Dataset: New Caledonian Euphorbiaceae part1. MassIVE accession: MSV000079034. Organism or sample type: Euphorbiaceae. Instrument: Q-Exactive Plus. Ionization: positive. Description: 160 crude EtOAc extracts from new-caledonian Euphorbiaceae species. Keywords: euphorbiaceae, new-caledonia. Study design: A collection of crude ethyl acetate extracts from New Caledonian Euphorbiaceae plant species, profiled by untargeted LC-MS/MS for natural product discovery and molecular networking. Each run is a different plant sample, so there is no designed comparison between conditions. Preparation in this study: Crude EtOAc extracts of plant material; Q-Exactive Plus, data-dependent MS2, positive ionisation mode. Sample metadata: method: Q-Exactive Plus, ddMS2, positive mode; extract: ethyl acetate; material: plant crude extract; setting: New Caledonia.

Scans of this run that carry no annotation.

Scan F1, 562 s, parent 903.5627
|| Peak m/z || int ||
|| 607.2570 || 14 ||
|| 566.2493 || 18 ||
|| 565.2454 || 71 ||
|| 547.2341 || 22 ||
|| 538.2573 || 100 ||
|| 537.2505 || 69 ||
|| 521.2554 || 41 ||
|| 504.2492 || 22 ||
|| 503.2447 || 76 ||
|| 493.2647 || 17 ||

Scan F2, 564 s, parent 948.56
|| Peak m/z || int ||
|| 641.2611 || 66 ||
|| 613.2694 || 66 ||
|| 598.2390 || 69 ||
|| 597.2391 || 93 ||
|| 564.2354 || 70 ||
|| 563.2297 || 91 ||
|| 537.2542 || 84 ||
|| 536.2438 || 89 ||
|| 519.2402 || 100 ||
|| 517.2244 || 71 ||

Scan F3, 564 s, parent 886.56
|| Peak m/z || int ||
|| 591.2609 || 33 ||
|| 559.2347 || 51 ||
|| 549.2504 || 28 ||
|| 548.2407 || 13 ||
|| 547.2344 || 22 ||
|| 531.2401 || 100 ||
|| 521.2601 || 14 ||
|| 515.2450 || 31 ||
|| 503.2450 || 45 ||
|| 485.2345 || 22 ||

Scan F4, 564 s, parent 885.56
|| Peak m/z || int ||
|| 607.2558 || 32 ||
|| 579.2609 || 30 ||
|| 549.2504 || 17 ||
|| 548.2414 || 13 ||
|| 547.2347 || 100 ||
|| 534.2268 || 12 ||
|| 521.2603 || 10 ||
|| 503.2449 || 78 ||
|| 501.2292 || 21 ||
|| 475.2096 || 12 ||

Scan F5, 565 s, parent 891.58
|| Peak m/z || int ||
|| 593.2675 || 30 ||
|| 562.2435 || 41 ||
|| 561.2410 || 50 ||
|| 560.2377 || 31 ||
|| 551.2566 || 29 ||
|| 534.2490 || 66 ||
|| 533.2463 || 100 ||
|| 532.2432 || 68 ||
|| 517.2513 || 35 ||
|| 505.2518 || 32 ||

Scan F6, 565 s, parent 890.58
|| Peak m/z || int ||
|| 593.2673 || 33 ||
|| 561.2411 || 51 ||
|| 560.2379 || 50 ||
|| 533.2463 || 89 ||
|| 532.2433 || 100 ||
|| 531.2400 || 35 ||
|| 517.2515 || 31 ||
|| 516.2480 || 36 ||
|| 505.2521 || 29 ||
|| 504.2480 || 35 ||

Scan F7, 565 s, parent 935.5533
|| Peak m/z || int ||
|| 623.2504 || 43 ||
|| 565.2454 || 100 ||
|| 564.2364 || 26 ||
|| 551.2297 || 33 ||
|| 519.2419 || 54 ||
|| 503.2524 || 32 ||
|| 501.2313 || 25 ||
|| 493.2212 || 29 ||
|| 492.2147 || 32 ||
|| 491.2043 || 45 ||

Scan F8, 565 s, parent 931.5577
|| Peak m/z || int ||
|| 635.2504 || 21 ||
|| 607.2561 || 41 ||
|| 575.2297 || 38 ||
|| 548.2399 || 28 ||
|| 547.2347 || 100 ||
|| 537.2516 || 16 ||
|| 531.2413 || 20 ||
|| 519.2419 || 17 ||
|| 503.2468 || 44 ||
|| 501.2310 || 22 ||

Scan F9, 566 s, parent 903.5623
|| Peak m/z || int ||
|| 607.2558 || 17 ||
|| 566.2495 || 28 ||
|| 565.2454 || 90 ||
|| 547.2332 || 29 ||
|| 538.2574 || 100 ||
|| 537.2517 || 74 ||
|| 521.2567 || 48 ||
|| 519.2397 || 22 ||
|| 504.2521 || 20 ||
|| 503.2459 || 85 ||

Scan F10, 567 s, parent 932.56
|| Peak m/z || int ||
|| 608.2595 || 21 ||
|| 607.2555 || 43 ||
|| 575.2299 || 33 ||
|| 548.2378 || 60 ||
|| 547.2351 || 100 ||
|| 537.2521 || 25 ||
|| 531.2405 || 26 ||
|| 519.2402 || 23 ||
|| 503.2481 || 49 ||
|| 501.2294 || 24 ||

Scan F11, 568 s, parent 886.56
|| Peak m/z || int ||
|| 609.2711 || 13 ||
|| 591.2610 || 35 ||
|| 559.2348 || 54 ||
|| 549.2505 || 25 ||
|| 547.2343 || 16 ||
|| 531.2401 || 100 ||
|| 521.2601 || 12 ||
|| 515.2451 || 33 ||
|| 503.2450 || 41 ||
|| 485.2345 || 23 ||

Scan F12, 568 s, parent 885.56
|| Peak m/z || int ||
|| 607.2560 || 31 ||
|| 579.2611 || 28 ||
|| 549.2506 || 17 ||
|| 548.2416 || 14 ||
|| 547.2349 || 100 ||
|| 534.2269 || 12 ||
|| 521.2609 || 10 ||
|| 503.2449 || 79 ||
|| 501.2291 || 20 ||
|| 475.2103 || 11 ||

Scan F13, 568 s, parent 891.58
|| Peak m/z || int ||
|| 593.2679 || 29 ||
|| 562.2445 || 37 ||
|| 561.2418 || 49 ||
|| 560.2382 || 31 ||
|| 551.2571 || 31 ||
|| 534.2502 || 65 ||
|| 533.2471 || 100 ||
|| 532.2440 || 62 ||
|| 517.2519 || 34 ||
|| 505.2531 || 33 ||

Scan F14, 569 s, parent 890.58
|| Peak m/z || int ||
|| 593.2682 || 33 ||
|| 561.2422 || 53 ||
|| 560.2391 || 52 ||
|| 550.2537 || 31 ||
|| 533.2471 || 95 ||
|| 532.2443 || 100 ||
|| 531.2411 || 36 ||
|| 517.2523 || 31 ||
|| 516.2487 || 33 ||
|| 504.2492 || 38 ||

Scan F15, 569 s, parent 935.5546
|| Peak m/z || int ||
|| 623.2513 || 44 ||
|| 565.2474 || 100 ||
|| 563.2322 || 30 ||
|| 551.2303 || 41 ||
|| 537.2057 || 27 ||
|| 519.2450 || 55 ||
|| 501.2361 || 26 ||
|| 493.2278 || 30 ||
|| 492.2128 || 30 ||
|| 491.2054 || 51 ||

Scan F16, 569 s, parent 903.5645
|| Peak m/z || int ||
|| 607.2569 || 29 ||
|| 566.2510 || 22 ||
|| 565.2465 || 85 ||
|| 547.2355 || 41 ||
|| 538.2592 || 100 ||
|| 537.2522 || 81 ||
|| 521.2587 || 40 ||
|| 519.2411 || 21 ||
|| 504.2522 || 21 ||
|| 503.2469 || 84 ||

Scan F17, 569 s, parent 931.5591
|| Peak m/z || int ||
|| 635.2516 || 28 ||
|| 607.2562 || 43 ||
|| 575.2310 || 50 ||
|| 548.2398 || 22 ||
|| 547.2355 || 100 ||
|| 537.2518 || 20 ||
|| 531.2412 || 29 ||
|| 519.2419 || 19 ||
|| 503.2495 || 30 ||
|| 501.2312 || 27 ||

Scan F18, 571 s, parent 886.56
|| Peak m/z || int ||
|| 609.2715 || 12 ||
|| 591.2611 || 33 ||
|| 559.2350 || 50 ||
|| 549.2506 || 26 ||
|| 547.2345 || 18 ||
|| 531.2403 || 100 ||
|| 521.2603 || 13 ||
|| 515.2453 || 32 ||
|| 503.2453 || 41 ||
|| 485.2346 || 22 ||

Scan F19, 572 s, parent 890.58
|| Peak m/z || int ||
|| 593.2662 || 33 ||
|| 561.2406 || 51 ||
|| 560.2377 || 51 ||
|| 551.2565 || 30 ||
|| 550.2525 || 30 ||
|| 533.2458 || 95 ||
|| 532.2427 || 100 ||
|| 531.2395 || 34 ||
|| 516.2472 || 34 ||
|| 504.2476 || 36 ||

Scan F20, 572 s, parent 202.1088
|| Peak m/z || int ||
|| 202.1089 || 14 ||
|| 179.0929 || 6 ||
|| 162.0888 || 5 ||
|| 161.0822 || 100 ||
|| 159.1171 || 4 ||
|| 134.0713 || 5 ||
|| 121.0633 || 4 ||
|| 120.0558 || 16 ||
|| 93.0453 || 5 ||
|| 79.0295 || 5 ||

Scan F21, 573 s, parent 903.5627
|| Peak m/z || int ||
|| 607.2547 || 21 ||
|| 566.2487 || 21 ||
|| 565.2440 || 81 ||
|| 547.2333 || 36 ||
|| 538.2564 || 100 ||
|| 537.2498 || 78 ||
|| 521.2551 || 48 ||
|| 504.2493 || 19 ||
|| 503.2443 || 85 ||
|| 493.2639 || 16 ||

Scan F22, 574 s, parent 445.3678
|| Peak m/z || int ||
|| 151.0756 || 46 ||
|| 139.0753 || 89 ||
|| 137.0598 || 88 ||
|| 97.1017 || 53 ||
|| 95.0859 || 50 ||
|| 83.0860 || 73 ||
|| 81.0704 || 43 ||
|| 71.0861 || 81 ||
|| 69.0705 || 100 ||
|| 57.0706 || 93 ||

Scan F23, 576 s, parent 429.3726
|| Peak m/z || int ||
|| 205.1220 || 13 ||
|| 191.1064 || 12 ||
|| 177.0906 || 12 ||
|| 165.0907 || 100 ||
|| 164.0829 || 8 ||
|| 163.1114 || 16 ||
|| 149.0958 || 11 ||
|| 85.1016 || 8 ||
|| 71.0860 || 13 ||
|| 57.0705 || 16 ||

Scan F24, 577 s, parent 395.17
|| Peak m/z || int ||
|| 312.1192 || 3 ||
|| 311.1169 || 55 ||
|| 182.1537 || 17 ||
|| 159.1166 || 3 ||
|| 145.1009 || 4 ||
|| 99.0999 || 4 ||
|| 98.0967 || 100 ||
|| 95.0857 || 4 ||
|| 81.0703 || 5 ||
|| 57.0704 || 3 ||

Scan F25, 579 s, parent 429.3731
|| Peak m/z || int ||
|| 205.1218 || 14 ||
|| 191.1064 || 13 ||
|| 177.0907 || 12 ||
|| 165.0907 || 100 ||
|| 164.0829 || 9 ||
|| 163.1116 || 15 ||
|| 149.0957 || 10 ||
|| 85.1016 || 7 ||
|| 71.0860 || 14 ||
|| 57.0705 || 18 ||

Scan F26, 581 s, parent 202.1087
|| Peak m/z || int ||
|| 202.1092 || 14 ||
|| 179.0924 || 6 ||
|| 162.0866 || 4 ||
|| 161.0821 || 100 ||
|| 145.1009 || 3 ||
|| 134.0711 || 4 ||
|| 121.0634 || 4 ||
|| 120.0557 || 14 ||
|| 93.0452 || 6 ||
|| 79.0295 || 5 ||

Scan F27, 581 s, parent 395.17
|| Peak m/z || int ||
|| 311.1168 || 53 ||
|| 182.1535 || 15 ||
|| 159.1169 || 5 ||
|| 145.1010 || 4 ||
|| 109.1013 || 4 ||
|| 98.0967 || 100 ||
|| 95.0857 || 5 ||
|| 81.0704 || 5 ||
|| 69.0704 || 5 ||
|| 57.0704 || 4 ||

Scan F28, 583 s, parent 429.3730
|| Peak m/z || int ||
|| 205.1223 || 14 ||
|| 191.1066 || 13 ||
|| 177.0909 || 12 ||
|| 165.0909 || 100 ||
|| 164.0833 || 9 ||
|| 163.1116 || 14 ||
|| 149.0961 || 11 ||
|| 85.1016 || 7 ||
|| 71.0861 || 13 ||
|| 57.0706 || 18 ||

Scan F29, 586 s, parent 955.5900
|| Peak m/z || int ||
|| 639.3278 || 5 ||
|| 393.1673 || 12 ||
|| 365.1726 || 10 ||
|| 334.1496 || 5 ||
|| 333.1460 || 56 ||
|| 330.1757 || 8 ||
|| 329.1722 || 100 ||
|| 265.1570 || 4 ||
|| 179.0685 || 5 ||
|| 161.0576 || 7 ||

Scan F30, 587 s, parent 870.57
|| Peak m/z || int ||
|| 593.2763 || 94 ||
|| 592.2685 || 34 ||
|| 533.2552 || 100 ||
|| 532.2461 || 5 ||
|| 531.2399 || 8 ||
|| 519.2392 || 10 ||
|| 492.2524 || 5 ||
|| 461.2328 || 4 ||
|| 460.2248 || 8 ||
|| 459.2180 || 17 ||
